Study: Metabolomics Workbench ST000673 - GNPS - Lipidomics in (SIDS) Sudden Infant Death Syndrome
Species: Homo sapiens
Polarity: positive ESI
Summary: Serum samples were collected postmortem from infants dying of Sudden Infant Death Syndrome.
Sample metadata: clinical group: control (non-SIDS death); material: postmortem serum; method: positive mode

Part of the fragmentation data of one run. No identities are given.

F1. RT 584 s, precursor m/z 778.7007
[
  221.047=163
  237.042=40
  461.293=60
  473.328=283
  489.324=34
  491.340=41
  507.438=42
  521.456=77
  713.575=36
  725.610=103
  731.583=33
  743.619=999
  760.650=32
  761.631=133
]

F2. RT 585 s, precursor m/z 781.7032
[
  59.062=54
  464.288=23
  475.336=54
  476.334=35
  598.491=67
  598.550=57
  721.475=23
  722.472=55
  722.495=39
  746.627=192
  746.739=21
  764.619=30
  771.652=57
  781.693=999
]

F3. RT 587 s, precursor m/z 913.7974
[
  88.113=136
  576.497=32
  578.511=30
  600.498=35
  601.513=425
  602.520=999
  603.533=253
  604.536=541
  614.490=60
  616.500=42
  626.520=32
  797.666=44
  878.723=63
  896.741=405
]

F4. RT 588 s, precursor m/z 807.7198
[
  59.063=94
  184.074=168
  185.074=32
  606.541=17
  720.572=23
  720.607=21
  734.556=47
  766.644=19
  772.631=22
  772.648=15
  772.663=47
  790.656=15
  797.659=146
  807.711=999
]

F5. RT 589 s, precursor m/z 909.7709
[
  59.063=252
  133.982=49
  184.071=141
  431.080=55
  597.484=244
  599.495=189
  822.640=76
  824.643=59
  824.685=999
  849.596=70
  850.597=47
  873.642=189
  891.717=64
  892.725=80
]

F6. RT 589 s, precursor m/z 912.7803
[
  88.113=61
  575.499=14
  577.516=184
  599.501=18
  601.519=126
  603.537=128
  613.486=13
  625.515=44
  639.486=11
  819.509=11
  877.724=19
  895.735=78
  895.769=11
  912.773=999
]

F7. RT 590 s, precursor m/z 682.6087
[
  147.118=29
  187.142=35
  201.162=49
  297.243=30
  367.333=662
  369.352=547
  385.346=380
  497.282=24
  609.397=38
  647.580=108
  665.446=74
  665.473=74
  665.560=79
  682.614=999
]

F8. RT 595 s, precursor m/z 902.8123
[
  74.098=36
  75.100=14
  100.114=13
  102.128=118
  184.074=31
  600.501=20
  603.525=16
  787.602=22
  815.638=17
  815.705=55
  843.613=28
  884.805=11
  902.805=999
]

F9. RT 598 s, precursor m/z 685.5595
[
  135.116=8
  175.144=8
  248.248=10
  258.230=8
  300.248=7
  317.208=82
  367.338=22
  368.334=24
  369.352=108
  370.354=206
  439.375=12
  668.608=12
  668.638=11
  685.552=999
]

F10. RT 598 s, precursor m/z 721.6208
[
  59.063=107
  184.071=75
  367.339=56
  369.343=70
  369.362=56
  451.220=109
  580.536=150
  606.556=153
  689.553=58
  689.601=183
  704.630=58
  704.759=78
  719.297=79
  721.626=999
]

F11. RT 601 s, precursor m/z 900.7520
[
  184.074=110
  597.490=160
  598.493=112
  599.497=473
  600.500=586
  601.512=911
  602.514=846
  603.519=686
  604.531=388
  605.533=214
  799.685=382
  865.744=149
  882.770=149
  883.757=999
]

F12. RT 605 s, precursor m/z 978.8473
[
  74.098=6
  100.112=31
  421.235=7
  610.443=7
  612.474=8
  664.503=14
  673.505=20
  925.787=125
  943.714=6
  943.793=216
  961.757=10
  961.799=17
  961.841=8
  978.841=999
]

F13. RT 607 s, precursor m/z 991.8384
[
  281.053=200
  355.070=472
  356.067=309
  357.069=253
  358.076=178
  371.103=320
  372.098=383
  431.078=286
  446.115=162
  910.539=292
  931.692=310
  951.728=206
  974.781=186
  991.834=999
]

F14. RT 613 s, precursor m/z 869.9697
[
  88.113=122
  89.118=54
  184.072=111
  548.458=54
  572.557=117
  572.572=121
  768.583=128
  782.566=999
  782.619=89
  809.666=49
  811.588=49
  811.602=246
  852.785=126
  852.806=126
]

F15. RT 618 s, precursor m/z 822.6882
[
  265.252=26
  521.456=244
  523.470=925
  549.485=999
  551.503=220
  577.517=811
  605.550=237
  805.726=36
]

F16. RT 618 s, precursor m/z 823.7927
[
  521.455=106
  522.459=178
  523.471=528
  524.474=858
  549.486=558
  550.490=999
  551.503=91
  552.506=169
  577.519=351
  578.522=804
  605.549=72
  606.553=202
  806.731=42
]

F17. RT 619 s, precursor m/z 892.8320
[
  88.113=156
  323.097=11
  575.379=27
  575.496=7
  577.513=10
  579.536=10
  815.654=18
  827.661=73
  845.664=14
  857.711=51
  875.716=23
  875.773=8
  889.975=10
  892.829=999
]

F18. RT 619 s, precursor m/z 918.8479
[
  88.113=394
  612.882=9
  613.890=142
  614.893=108
  915.896=10
  918.844=999
]

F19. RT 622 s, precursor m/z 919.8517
[
  88.113=40
  612.888=29
  613.893=461
  614.897=999
  615.900=385
  919.852=229
]

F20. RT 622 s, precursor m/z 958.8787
[
  60.084=8
  100.114=9
  102.129=381
  958.878=999
]

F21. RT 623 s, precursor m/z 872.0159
[
  184.065=113
  572.578=598
  572.611=797
  573.470=598
  573.501=598
  574.492=199
  575.497=599
  576.511=999
  598.508=407
  784.599=932
  854.721=243
]

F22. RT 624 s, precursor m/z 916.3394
[
  610.873=114
  611.878=751
  612.885=693
  613.891=367
  614.895=49
  916.338=999
]

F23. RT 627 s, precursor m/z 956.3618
[
  74.099=188
  671.517=124
  699.540=264
  905.749=352
  939.764=168
  953.711=161
  956.368=999
]

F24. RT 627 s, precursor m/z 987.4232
[
  88.114=136
  102.127=6
  116.144=8
  829.726=7
  900.858=5
  905.758=108
  984.281=9
  987.424=999
]

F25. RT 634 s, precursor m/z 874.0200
[
  574.502=123
  574.593=239
  575.503=395
  576.510=870
  576.609=154
  577.520=147
  578.526=161
  599.499=279
  600.504=731
  758.565=251
  786.593=999
  856.737=409
  856.832=104
  856.862=206
]

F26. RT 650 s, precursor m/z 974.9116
[
  88.076=9
  88.113=163
  126.095=14
  663.639=8
  872.763=91
  872.792=54
  873.780=260
  873.820=27
  974.916=999
]

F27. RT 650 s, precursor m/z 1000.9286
[
  88.113=166
  116.141=5
  117.150=10
  356.082=18
  579.526=69
  1000.930=999
]

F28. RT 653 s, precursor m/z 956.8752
[
  599.500=735
  601.514=37
  605.550=31
  627.536=76
  629.544=57
  633.583=88
  655.568=144
  657.582=324
  659.598=999
  661.610=245
  683.597=73
  871.767=34
  921.823=38
  939.835=458
]

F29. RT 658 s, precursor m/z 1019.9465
[
  161.129=8
  243.205=8
  369.350=398
  651.617=21
  737.672=10
  737.702=21
  913.801=15
  937.816=194
  1002.865=14
  1019.949=999
]

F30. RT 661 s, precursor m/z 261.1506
[
  88.114=464
  98.976=999
  99.979=379
  114.062=164
  141.019=183
  141.040=274
  142.035=137
  159.001=388
  159.029=339
  160.003=486
  160.040=292
  200.946=218
  219.081=512
  242.960=240
]

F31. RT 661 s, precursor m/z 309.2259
[
  84.080=160
  107.048=241
  127.086=459
  165.038=299
  184.113=237
  208.107=504
  224.164=87
  225.112=87
  226.117=263
  226.130=131
  248.962=276
  267.145=999
  291.025=298
  291.226=397
]

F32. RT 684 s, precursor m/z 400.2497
[
  74.098=35
  88.113=999
  102.129=25
  271.154=36
  382.318=27
  383.229=26
  383.280=42
  400.251=456
]

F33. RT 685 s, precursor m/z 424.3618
[
  88.114=56
  89.061=104
  102.127=24
  133.086=172
  151.096=26
  177.110=53
  195.124=20
  239.149=961
  337.222=25
  389.263=33
  407.335=321
  424.363=999
]

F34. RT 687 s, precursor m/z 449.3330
[
  59.064=999
  88.113=60
  102.128=77
  344.969=54
  345.247=38
  364.189=42
  366.154=56
  366.208=34
  389.191=40
  407.192=30
  407.226=35
  414.293=89
  432.225=30
  432.312=30
]

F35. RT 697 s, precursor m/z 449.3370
[
  59.064=392
  88.113=35
  348.186=21
  354.935=21
  362.235=19
  366.192=36
  367.164=19
  367.225=19
  368.341=21
  369.295=19
  389.212=19
  432.205=22
  432.324=21
  449.342=999
]

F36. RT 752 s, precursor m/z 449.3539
[
  59.063=999
  88.113=61
  350.341=20
  368.337=31
  407.188=44
  414.292=28
]

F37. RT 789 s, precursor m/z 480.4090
[
  88.113=999
  89.117=360
  90.119=37
  372.970=53
  445.367=77
  463.379=112
]

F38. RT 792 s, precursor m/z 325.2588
[
  84.080=51
  88.113=999
  127.087=69
  196.104=56
  208.169=143
  222.972=59
  223.110=210
  224.140=49
  224.174=65
  238.153=212
  242.186=62
  264.987=267
  308.177=142
  308.259=92
]

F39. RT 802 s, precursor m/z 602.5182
[
  88.113=999
  133.085=22
  134.088=20
  177.114=23
  416.254=62
  417.262=90
  585.440=40
]

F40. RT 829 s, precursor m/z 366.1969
[
  88.113=512
  201.045=112
  223.108=34
  279.093=999
  324.192=23
  331.252=36
  366.199=301
]

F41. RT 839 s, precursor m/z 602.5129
[
  88.113=326
  133.089=10
  177.113=7
  416.256=25
  417.259=31
  525.209=9
  537.248=10
  585.440=11
  602.511=999
]

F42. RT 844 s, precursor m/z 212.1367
[
  58.070=36
  84.082=105
  88.113=127
  89.061=168
  89.118=102
  128.046=137
  133.086=136
  153.103=37
  170.093=131
  170.128=98
  177.110=36
  177.126=70
  195.123=999
  212.138=773
]

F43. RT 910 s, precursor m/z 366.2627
[
  88.113=651
  201.045=97
  223.109=34
  279.093=999
  282.180=26
  331.256=67
  366.262=221
]

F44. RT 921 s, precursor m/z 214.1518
[
  69.963=61
  85.041=173
  88.113=89
  112.967=144
  113.034=273
  113.951=429
  127.037=142
  127.086=414
  154.977=222
  155.081=226
  172.145=73
  172.987=877
  197.128=599
  214.155=999
]

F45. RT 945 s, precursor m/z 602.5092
[
  88.113=519
  133.083=15
  416.257=51
  417.259=59
  525.219=12
  585.441=20
  602.514=999
]

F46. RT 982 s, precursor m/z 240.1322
[
  85.041=251
  98.975=32
  127.086=561
  149.023=116
  153.102=34
  164.077=31
  177.053=44
  180.978=105
  195.120=40
  198.088=81
  198.124=37
  223.117=73
  223.151=40
  240.134=999
]

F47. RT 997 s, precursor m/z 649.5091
[
  88.113=156
  562.401=999
]

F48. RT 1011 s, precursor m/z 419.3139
[
  57.073=45
  71.087=92
  85.103=60
  88.113=99
  127.147=100
  149.023=615
  167.033=32
  275.164=125
  293.175=86
  359.137=22
  384.319=58
  384.333=22
  402.348=39
  419.313=999
]

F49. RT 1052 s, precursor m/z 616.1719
[
  102.128=16
  498.148=10
  557.162=113
  616.176=999
]

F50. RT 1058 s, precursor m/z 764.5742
[
  88.113=5
  102.128=109
  575.499=9
  579.534=147
  616.185=18
  617.178=126
  623.485=6
  663.453=7
  764.573=999
]

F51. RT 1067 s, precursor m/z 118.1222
[
  58.068=187
  59.076=32
  72.083=149
  74.062=49
  86.098=999
  100.112=56
  101.120=128
  118.123=917
]

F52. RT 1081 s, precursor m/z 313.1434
[
  65.041=33
  91.055=695
  100.113=30
  110.063=24
  121.024=24
  149.023=999
  149.047=26
  164.919=33
  205.086=307
  212.123=35
  239.067=67
  295.169=37
  313.145=492
]

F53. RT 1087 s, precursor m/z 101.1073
[
  55.054=62
  56.062=109
  56.072=25
  59.063=608
  60.051=138
  84.089=136
  101.109=999
]

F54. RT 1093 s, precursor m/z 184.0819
[
  83.000=999
  84.083=333
  101.010=662
  101.110=270
  101.947=155
  111.008=161
  124.024=341
  124.031=256
  142.939=618
  143.022=298
  143.055=991
  184.083=234
]

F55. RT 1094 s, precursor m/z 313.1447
[
  65.040=42
  88.114=21
  91.055=850
  149.023=999
  205.087=280
  229.146=28
  239.074=35
  253.106=24
  254.148=24
  271.930=72
  295.216=26
  313.147=524
]
